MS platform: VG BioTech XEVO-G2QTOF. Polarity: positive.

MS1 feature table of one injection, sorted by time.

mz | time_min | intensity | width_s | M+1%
777.260 | 4.65 | 3.6e2 | 3 | -
119.085 | 4.65 | 2.8e2 | 6 | -
563.197 | 4.65 | 2.2e2 | 6 | -
243.089 | 4.65 | 2.0e2 | 2 | -
626.162 | 4.65 | 1.8e2 | 6 | -
186.962 | 4.65 | 1.7e2 | 5 | -
548.256 | 4.65 | 1.6e2 | 3 | -
651.247 | 4.66 | 3.9e2 | 4 | -
652.237 | 4.66 | 3.1e2 | 4 | -
463.110 | 4.66 | 2.8e2 | 4 | -
469.148 | 4.66 | 1.6e2 | 4 | -
491.171 | 4.66 | 1.5e2 | 3 | -
665.212 | 4.66 | 1.7e2 | 14 | -
199.987 | 4.66 | 1.4e2 | 5 | -
110.019 | 4.70 | 3.5e2 | 23 | -
664.223 | 4.70 | 3.0e2 | 6 | -
606.294 | 4.70 | 1.2e2 | 5 | -
606.270 | 4.71 | 3.0e2 | 5 | -
662.235 | 4.71 | 2.3e2 | 3 | -
607.273 | 4.71 | 1.9e2 | 4 | -
125.095 | 4.71 | 1.9e2 | 11 | -
225.148 | 4.71 | 1.4e2 | 2 | -
590.281 | 4.72 | 2.3e2 | 5 | -
644.155 | 4.72 | 2.0e2 | 3 | -
649.281 | 4.72 | 1.8e2 | 6 | -
175.148 | 4.72 | 1.5e2 | 6 | -
662.254 | 4.72 | 4.1e2 | 5 | -
816.272 | 4.72 | 2.4e2 | 6 | 59
627.168 | 4.72 | 1.6e2 | 1 | -
877.565 | 4.73 | 1.6e2 | 6 | -
665.223 | 4.73 | 1.6e2 | 3 | -
197.120 | 4.73 | 1.4e2 | 3 | -
434.119 | 4.73 | 1.3e2 | 2 | -
625.168 | 4.73 | 2.7e2 | 4 | -
154.990 | 4.73 | 2.7e2 | 4 | -
636.242 | 4.73 | 2.2e2 | 9 | -
546.202 | 4.73 | 2.2e2 | 2 | -
837.305 | 4.73 | 2.0e2 | 6 | -
112.015 | 4.73 | 1.6e2 | 2 | -
816.256 | 4.73 | 1.5e2 | 3 | -
